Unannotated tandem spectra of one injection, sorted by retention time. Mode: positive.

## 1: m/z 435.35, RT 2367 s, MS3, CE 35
211.125 / 8 | 253.270 / 77 | 263.142 / 6 | 270.298 / 78 | 288.251 / 100 | 289.282 / 6 | 305.294 / 5 | 400.388 / 32 | 418.418 / 18

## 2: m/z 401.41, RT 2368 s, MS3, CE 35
157.458 / 6 | 175.163 / 81 | 198.980 / 9 | 227.112 / 9 | 271.160 / 6 | 365.503 / 14 | 366.384 / 100 | 383.432 / 9 | 384.294 / 42

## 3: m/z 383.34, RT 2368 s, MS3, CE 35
192.173 / 36 | 211.112 / 19 | 227.095 / 39 | 253.061 / 28 | 339.378 / 22 | 341.302 / 43 | 348.287 / 19 | 355.307 / 100 | 365.292 / 88 | 366.271 / 20

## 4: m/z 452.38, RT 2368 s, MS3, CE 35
211.183 / 9 | 241.983 / 9 | 306.319 / 78 | 324.194 / 13 | 339.257 / 100 | 383.384 / 12 | 407.512 / 6 | 424.321 / 52 | 434.597 / 18 | 435.380 / 27

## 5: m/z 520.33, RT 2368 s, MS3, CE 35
183.294 / 4 | 211.128 / 5 | 292.245 / 72 | 293.160 / 41 | 310.178 / 99 | 339.278 / 100 | 423.249 / 4 | 433.301 / 8 | 502.319 / 12 | 503.370 / 5

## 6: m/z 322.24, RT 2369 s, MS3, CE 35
115.015 / 4 | 156.991 / 16 | 158.179 / 6 | 175.101 / 17 | 190.046 / 13 | 262.170 / 11 | 263.184 / 26 | 287.423 / 13 | 304.455 / 50 | 305.322 / 100

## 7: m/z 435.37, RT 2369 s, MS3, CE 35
211.107 / 6 | 253.250 / 82 | 270.263 / 88 | 271.370 / 6 | 288.241 / 100 | 305.227 / 17 | 376.169 / 6 | 400.315 / 37 | 401.342 / 13 | 418.334 / 27

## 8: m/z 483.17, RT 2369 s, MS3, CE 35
225.153 / 8 | 241.156 / 32 | 259.085 / 100 | 354.149 / 20 | 437.309 / 5 | 465.076 / 29

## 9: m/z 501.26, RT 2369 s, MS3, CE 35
224.996 / 15 | 241.115 / 43 | 243.107 / 17 | 259.183 / 100 | 277.103 / 10 | 354.082 / 20 | 372.240 / 12 | 465.072 / 18 | 473.290 / 7 | 483.244 / 97

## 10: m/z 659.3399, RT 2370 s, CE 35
245.082 / 21 | 387.236 / 5 | 415.212 / 18 | 489.240 / 100

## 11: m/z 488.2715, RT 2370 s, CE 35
244.097 / 10 | 311.160 / 11 | 339.074 / 100 | 357.151 / 44 | 424.001 / 12 | 435.108 / 7 | 452.181 / 50 | 453.248 / 12 | 470.175 / 100 | 471.261 / 10

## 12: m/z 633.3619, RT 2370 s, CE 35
292.183 / 46 | 293.259 / 24 | 310.246 / 38 | 339.205 / 57 | 452.324 / 97 | 483.165 / 28 | 501.254 / 25 | 520.417 / 100 | 614.257 / 31 | 615.292 / 28

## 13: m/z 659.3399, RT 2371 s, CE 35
245.144 / 22 | 387.217 / 4 | 415.242 / 19 | 416.195 / 6 | 489.259 / 100 | 490.266 / 39

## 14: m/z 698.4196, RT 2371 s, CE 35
324.062 / 5 | 352.275 / 5 | 358.177 / 6 | 565.464 / 10 | 593.482 / 45 | 611.457 / 100 | 648.779 / 5 | 680.451 / 25

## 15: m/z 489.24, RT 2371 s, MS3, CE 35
245.108 / 100

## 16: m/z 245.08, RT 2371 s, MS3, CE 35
69.913 / 15 | 116.058 / 7 | 129.999 / 15 | 147.994 / 100 | 199.093 / 9 | 217.222 / 96 | 227.203 / 50

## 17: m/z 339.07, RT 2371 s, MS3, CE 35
208.025 / 100 | 293.431 / 8 | 294.245 / 8 | 311.007 / 97 | 321.178 / 5 | 322.251 / 13

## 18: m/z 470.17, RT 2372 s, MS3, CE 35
245.172 / 5 | 311.057 / 16 | 324.222 / 4 | 339.069 / 100 | 424.064 / 9 | 452.248 / 75 | 453.308 / 15

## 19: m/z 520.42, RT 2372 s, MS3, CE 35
183.044 / 6 | 247.101 / 7 | 292.158 / 66 | 293.102 / 51 | 310.099 / 97 | 321.337 / 5 | 339.257 / 100 | 433.324 / 15 | 502.230 / 12 | 503.344 / 6

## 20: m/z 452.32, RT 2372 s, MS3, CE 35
211.041 / 14 | 242.095 / 21 | 306.337 / 42 | 322.033 / 14 | 324.382 / 13 | 339.288 / 100 | 406.882 / 10 | 424.278 / 34 | 434.488 / 12 | 435.275 / 9

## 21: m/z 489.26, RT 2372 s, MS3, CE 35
245.114 / 100

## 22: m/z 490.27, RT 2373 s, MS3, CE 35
245.152 / 100 | 246.141 / 44

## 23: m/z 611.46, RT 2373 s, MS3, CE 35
175.126 / 28 | 271.260 / 96 | 288.122 / 35 | 296.166 / 51 | 324.153 / 30 | 370.168 / 60 | 387.405 / 39 | 408.948 / 100 | 437.235 / 23 | 593.546 / 79

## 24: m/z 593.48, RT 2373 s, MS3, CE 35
211.049 / 7 | 253.250 / 9 | 324.205 / 24 | 409.187 / 7 | 437.309 / 9 | 454.386 / 6 | 549.289 / 7 | 565.506 / 100

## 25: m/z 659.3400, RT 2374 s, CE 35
245.136 / 20 | 387.272 / 7 | 415.202 / 17 | 489.253 / 100

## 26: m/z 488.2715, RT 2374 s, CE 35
244.080 / 10 | 311.014 / 15 | 339.037 / 100 | 357.137 / 50 | 424.098 / 11 | 435.099 / 7 | 452.168 / 52 | 453.225 / 12 | 470.126 / 96 | 471.202 / 10

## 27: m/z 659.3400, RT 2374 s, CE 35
245.126 / 21 | 387.255 / 5 | 415.202 / 19 | 489.249 / 100 | 490.279 / 21

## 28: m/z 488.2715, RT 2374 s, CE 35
244.051 / 9 | 339.089 / 93 | 340.083 / 39 | 357.153 / 43 | 358.115 / 20 | 424.150 / 11 | 452.194 / 38 | 453.188 / 39 | 470.196 / 100 | 471.202 / 61

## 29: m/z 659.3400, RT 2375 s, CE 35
245.091 / 15 | 246.128 / 13 | 247.064 / 8 | 415.208 / 6 | 416.202 / 13 | 417.281 / 12 | 489.281 / 18 | 490.265 / 53 | 491.243 / 100

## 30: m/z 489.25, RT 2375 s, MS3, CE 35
245.171 / 100

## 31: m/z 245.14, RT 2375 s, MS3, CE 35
69.800 / 8 | 148.048 / 67 | 182.880 / 30 | 199.050 / 24 | 216.629 / 5 | 217.283 / 41 | 227.155 / 100

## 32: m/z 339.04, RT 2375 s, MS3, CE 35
208.126 / 100 | 294.069 / 7 | 310.995 / 82 | 321.384 / 6 | 322.311 / 7

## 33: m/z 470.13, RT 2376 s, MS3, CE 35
311.031 / 10 | 324.204 / 5 | 339.135 / 100 | 424.065 / 9 | 442.111 / 4 | 452.164 / 55 | 453.237 / 13

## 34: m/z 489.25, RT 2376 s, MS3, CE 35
245.103 / 100

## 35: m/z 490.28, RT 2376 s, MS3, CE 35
245.084 / 100 | 246.090 / 63

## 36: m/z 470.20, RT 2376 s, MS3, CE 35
311.074 / 15 | 339.075 / 100 | 423.965 / 13 | 435.165 / 5 | 452.203 / 60 | 453.270 / 13

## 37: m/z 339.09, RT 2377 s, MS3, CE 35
208.152 / 83 | 293.170 / 7 | 294.142 / 14 | 311.016 / 100 | 321.319 / 7 | 322.209 / 14

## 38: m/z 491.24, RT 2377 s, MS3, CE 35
245.110 / 65 | 246.102 / 100 | 247.135 / 60

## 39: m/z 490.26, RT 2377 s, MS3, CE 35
245.077 / 100 | 246.188 / 67

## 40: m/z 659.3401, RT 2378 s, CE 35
245.069 / 19 | 387.265 / 6 | 415.244 / 17 | 489.235 / 100

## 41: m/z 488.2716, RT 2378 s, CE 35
244.093 / 9 | 311.155 / 14 | 339.051 / 97 | 357.094 / 47 | 424.056 / 11 | 435.106 / 9 | 452.155 / 49 | 453.252 / 16 | 470.171 / 100 | 471.231 / 11

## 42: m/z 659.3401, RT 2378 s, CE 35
245.107 / 20 | 387.230 / 5 | 415.199 / 18 | 489.270 / 100 | 490.359 / 25

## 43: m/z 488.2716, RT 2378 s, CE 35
244.048 / 8 | 311.065 / 8 | 339.066 / 80 | 340.106 / 17 | 357.123 / 41 | 358.135 / 9 | 452.230 / 42 | 453.213 / 21 | 470.159 / 100 | 471.193 / 32

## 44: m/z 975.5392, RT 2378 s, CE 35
470.189 / 10 | 488.361 / 100 | 555.080 / 10 | 642.161 / 20 | 862.427 / 17 | 892.152 / 29 | 893.280 / 21 | 929.855 / 15 | 957.520 / 34 | 958.592 / 11

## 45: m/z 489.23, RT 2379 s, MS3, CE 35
245.098 / 100

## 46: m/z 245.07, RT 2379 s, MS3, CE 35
69.875 / 8 | 145.695 / 8 | 147.902 / 62 | 199.179 / 14 | 202.218 / 4 | 217.183 / 71 | 227.160 / 100

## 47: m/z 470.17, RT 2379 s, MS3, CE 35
311.161 / 13 | 324.298 / 6 | 338.593 / 14 | 339.210 / 100 | 423.985 / 8 | 435.203 / 5 | 452.209 / 57 | 453.142 / 13

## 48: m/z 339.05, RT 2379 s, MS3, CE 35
208.007 / 100 | 293.296 / 9 | 294.022 / 11 | 311.102 / 87 | 322.248 / 9

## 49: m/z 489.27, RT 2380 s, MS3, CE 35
245.109 / 100

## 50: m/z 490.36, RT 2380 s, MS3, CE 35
245.087 / 100 | 246.172 / 68

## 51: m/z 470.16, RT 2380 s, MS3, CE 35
311.006 / 12 | 324.369 / 4 | 339.072 / 100 | 424.079 / 8 | 435.127 / 6 | 452.177 / 50 | 453.257 / 15

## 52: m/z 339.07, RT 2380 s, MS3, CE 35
180.121 / 5 | 208.154 / 82 | 293.368 / 6 | 294.068 / 6 | 311.120 / 100 | 321.532 / 8 | 322.330 / 4

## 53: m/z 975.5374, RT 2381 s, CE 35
322.150 / 14 | 452.522 / 14 | 470.291 / 37 | 488.209 / 100 | 488.865 / 15 | 655.287 / 16 | 686.658 / 24 | 687.350 / 12 | 854.224 / 17 | 873.725 / 26

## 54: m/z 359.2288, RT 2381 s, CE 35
200.126 / 18 | 228.035 / 100 | 341.213 / 7 | 342.203 / 5

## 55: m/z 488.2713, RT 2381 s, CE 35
311.039 / 9 | 339.058 / 80 | 340.141 / 28 | 357.164 / 47 | 358.131 / 12 | 424.016 / 8 | 452.197 / 39 | 453.221 / 29 | 470.170 / 100 | 471.227 / 43

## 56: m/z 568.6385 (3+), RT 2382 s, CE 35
512.894 / 51 | 545.239 / 85 | 686.973 / 5 | 695.222 / 90 | 696.150 / 7 | 768.755 / 100 | 769.664 / 7 | 787.159 / 4 | 816.898 / 9 | 817.586 / 7

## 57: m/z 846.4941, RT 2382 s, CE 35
540.467 / 90 | 556.454 / 100 | 561.659 / 76 | 610.914 / 89 | 671.495 / 76 | 680.872 / 36 | 688.137 / 47 | 783.637 / 25 | 817.476 / 54 | 828.522 / 59

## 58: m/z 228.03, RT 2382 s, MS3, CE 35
200.023 / 100

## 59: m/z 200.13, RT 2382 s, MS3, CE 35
86.013 / 12 | 155.060 / 22 | 183.004 / 100

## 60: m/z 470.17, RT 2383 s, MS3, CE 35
311.078 / 10 | 339.054 / 100 | 435.223 / 7 | 452.187 / 55 | 453.294 / 13

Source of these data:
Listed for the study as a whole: food metagenome, blank sample
MS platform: LTQ-FT (Thermo Fisher Scientific)
Sample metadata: food: Cheeses (processed); organism: food metagenome
Data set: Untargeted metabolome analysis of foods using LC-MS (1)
